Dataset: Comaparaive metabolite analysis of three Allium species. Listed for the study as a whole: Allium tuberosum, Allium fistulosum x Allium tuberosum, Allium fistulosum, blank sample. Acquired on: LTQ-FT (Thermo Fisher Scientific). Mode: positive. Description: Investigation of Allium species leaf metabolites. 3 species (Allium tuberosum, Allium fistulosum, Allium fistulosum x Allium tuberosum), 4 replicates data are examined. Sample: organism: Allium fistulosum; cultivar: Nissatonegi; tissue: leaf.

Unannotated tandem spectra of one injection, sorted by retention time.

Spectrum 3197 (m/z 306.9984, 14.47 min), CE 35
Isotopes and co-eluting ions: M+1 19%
289.016/33
265.891/1000
261.042/66
130.039/36

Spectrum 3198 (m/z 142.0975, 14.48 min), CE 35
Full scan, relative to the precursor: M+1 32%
113.999/75
98.066/1000

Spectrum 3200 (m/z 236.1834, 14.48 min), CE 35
221.218/41
166.122/1000
151.051/98
86.123/790

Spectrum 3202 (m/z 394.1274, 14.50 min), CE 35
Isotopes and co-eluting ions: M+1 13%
376.133/23
319.102/39
265.040/1000
248.065/127
247.162/45
230.020/60
162.095/35

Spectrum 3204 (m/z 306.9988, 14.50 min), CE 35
289.065/26
283.697/55
265.892/1000
261.151/28
130.156/24

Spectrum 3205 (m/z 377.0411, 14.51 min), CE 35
309.008/1000
308.026/361

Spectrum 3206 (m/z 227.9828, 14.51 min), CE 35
219.174/30
212.025/22
211.079/43
210.086/428
209.223/42
207.919/40
205.059/107
200.120/52
196.083/29
195.178/32
186.940/1000
182.029/117
179.991/33
166.134/91
156.195/21
130.110/26
125.082/26
121.156/32

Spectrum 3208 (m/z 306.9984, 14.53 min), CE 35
289.132/30
265.850/1000
261.005/35
130.091/37

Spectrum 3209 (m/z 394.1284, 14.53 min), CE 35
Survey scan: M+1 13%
319.098/44
265.056/1000
248.101/130
247.099/34
230.053/58
162.161/38

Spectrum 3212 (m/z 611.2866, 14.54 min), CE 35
593.301/54
592.230/21
579.378/95
578.284/285
561.262/21
450.275/203
449.283/1000
448.219/451
438.225/25
437.150/131
436.170/73
435.254/32
399.267/185
398.284/944
397.234/395
369.300/99
368.221/63
367.197/35
366.269/125
365.301/50
237.223/40
236.204/68
196.202/79
195.201/133
175.134/21

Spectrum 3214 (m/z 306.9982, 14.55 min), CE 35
289.088/41
282.957/27
265.904/1000
261.097/32
132.165/26
130.093/34

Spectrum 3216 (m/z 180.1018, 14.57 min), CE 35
163.024/24
162.096/29
152.064/55
151.124/1000

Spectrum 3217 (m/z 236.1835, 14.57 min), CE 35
221.133/30
166.089/1000
151.156/85

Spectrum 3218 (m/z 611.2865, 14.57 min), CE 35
593.368/24
579.335/89
578.263/283
450.324/194
449.273/1000
448.250/422
438.201/23
437.145/118
436.374/78
435.440/25
405.212/22
399.334/159
398.245/911
397.251/437
369.262/91
368.214/60
366.246/119
365.296/59
337.195/21
237.147/46
236.189/47
196.121/57
195.111/128
174.134/22

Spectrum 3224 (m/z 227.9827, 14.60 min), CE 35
216.124/26
212.009/59
211.113/116
210.036/515
208.196/57
205.054/96
199.890/173
196.089/24
194.118/29
187.008/1000
183.943/77
182.792/44
182.024/115
180.023/114
171.991/29
168.917/54
166.146/143
165.211/43
163.943/20
158.154/21
155.890/61
150.102/24
138.063/25
133.992/41
133.165/49
102.083/102

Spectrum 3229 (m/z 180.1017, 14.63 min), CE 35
165.116/28
163.204/85
152.128/241
151.081/1000
150.107/29
120.154/29
112.099/120
92.115/60
91.113/41

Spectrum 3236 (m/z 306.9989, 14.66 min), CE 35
289.026/20
283.356/52
265.872/1000
261.136/32

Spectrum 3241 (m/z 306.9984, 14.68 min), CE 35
289.189/25
265.856/1000
261.108/52
130.050/25

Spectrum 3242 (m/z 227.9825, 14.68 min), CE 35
218.808/63
212.023/24
211.073/28
210.048/239
209.025/113
205.018/52
200.229/76
186.946/1000
183.947/64
182.079/64
180.127/52
166.125/65
156.024/21
144.164/25
121.095/33
102.070/27

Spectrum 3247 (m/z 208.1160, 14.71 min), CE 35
205.858/39
199.841/191
197.210/33
195.932/59
194.990/47
193.947/164
193.032/269
192.071/1000
190.073/370
188.927/47
184.877/295
180.127/216
177.965/93
172.208/34
167.087/783
164.120/107
163.131/163
162.076/231
152.102/634
151.104/320
150.100/31
146.131/104
145.106/73
138.139/651
136.169/22
124.043/33
116.095/25
110.105/28
89.934/57
89.049/53

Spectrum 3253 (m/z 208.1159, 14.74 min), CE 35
198.834/636
194.080/217
193.108/163
192.035/877
190.069/488
187.063/595
185.012/317
180.207/334
178.202/34
173.840/27
172.066/29
167.052/811
164.084/118
162.986/83
162.043/267
157.924/30
152.141/513
151.103/237
149.152/125
146.135/113
145.119/229
144.137/22
138.083/1000
136.182/55
133.029/156
111.149/70
108.120/34
106.026/32
90.090/109

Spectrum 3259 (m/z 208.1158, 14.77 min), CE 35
199.777/125
198.802/510
196.081/59
195.121/120
193.975/232
193.042/156
192.051/903
191.142/166
190.065/280
186.975/279
185.775/25
184.850/308
177.931/29
176.081/31
166.937/652
165.864/134
164.154/53
162.941/86
162.027/393
151.056/342
149.116/103
146.049/141
145.023/107
138.156/1000
133.014/55
124.168/82
123.056/22
89.109/33

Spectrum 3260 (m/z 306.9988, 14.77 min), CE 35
289.087/30
282.866/22
265.892/1000
261.073/65
132.158/34

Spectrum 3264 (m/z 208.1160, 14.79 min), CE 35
199.949/96
198.787/741
195.839/240
193.969/106
193.045/216
192.055/1000
190.238/389
187.125/541
184.917/413
180.979/25
180.002/529
178.122/25
171.998/49
167.018/707
166.061/171
162.063/386
161.065/21
156.859/45
152.114/702
151.008/174
149.117/143
145.126/123
138.151/747
136.038/27
134.178/194
133.068/81
120.100/26
90.090/56
89.046/107

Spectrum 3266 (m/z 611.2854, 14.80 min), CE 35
593.359/59
592.220/42
579.213/102
578.240/327
450.186/291
449.214/1000
448.155/435
438.232/28
437.128/160
436.169/59
435.398/34
399.216/219
398.240/961
397.228/471
381.292/25
370.392/21
369.263/112
368.169/68
367.237/44
366.155/117
365.207/65
354.273/22
337.148/28
237.126/42
236.089/68
197.165/22
196.174/63
195.083/160
174.157/25

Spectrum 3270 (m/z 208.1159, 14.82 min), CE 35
200.237/27
195.872/223
194.116/131
193.155/114
192.067/984
191.083/190
190.096/488
188.116/48
185.843/130
184.880/284
180.045/569
178.050/38
176.179/69
172.062/46
167.887/24
166.987/729
165.878/205
164.101/58
163.076/64
162.116/333
152.111/548
151.164/434
149.068/26
148.170/33
146.047/187
145.122/158
138.135/1000
136.118/34
132.982/119
129.136/32
90.103/54
85.097/29

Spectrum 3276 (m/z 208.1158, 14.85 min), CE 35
199.918/76
198.871/192
194.230/91
193.043/158
192.116/603
191.206/121
190.107/578
189.033/46
186.123/53
185.215/147
182.011/29
179.966/566
178.231/34
172.109/21
167.011/415
166.086/86
164.097/27
162.806/37
161.939/275
152.181/1000
149.195/172
146.071/108
145.026/61
138.141/718
136.067/29
134.117/217
125.100/21
116.126/27
111.069/26
108.051/64
107.145/46
88.993/76

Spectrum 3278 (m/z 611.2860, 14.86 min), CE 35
593.222/41
592.273/29
579.365/96
578.282/322
561.287/22
450.294/175
449.220/1000
448.249/373
438.207/26
437.231/122
436.271/63
435.307/31
414.380/21
399.308/181
398.251/976
397.227/411
369.197/72
368.185/52
367.243/27
366.250/111
365.274/42
349.243/21
237.177/46
236.109/67
224.190/24
196.203/49
195.124/129
174.154/27

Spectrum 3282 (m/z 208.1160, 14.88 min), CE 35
199.979/35
195.995/180
194.231/68
193.042/312
191.984/891
190.238/562
187.028/782
184.889/238
179.922/811
176.164/25
172.140/20
166.973/785
166.052/208
163.110/21
162.094/337
160.973/32
154.113/51
151.125/343
150.149/97
146.034/319
138.138/1000
136.065/98
135.164/37
134.009/465
133.176/179
129.172/26
126.128/41
107.142/48
105.098/29
104.065/23
102.079/46
90.082/65
89.102/210

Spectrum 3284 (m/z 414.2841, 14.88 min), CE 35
405.386/39
399.963/26
398.067/40
396.120/191
391.081/24
385.838/90
376.217/32
372.877/56
368.944/55
367.947/250
347.180/23
346.003/421
343.995/39
339.948/25
338.124/31
337.064/22
327.066/79
325.964/38
312.180/37
308.264/26
298.222/36
285.114/208
249.112/1000
220.021/23
209.998/24
172.816/31
166.122/297
120.063/46
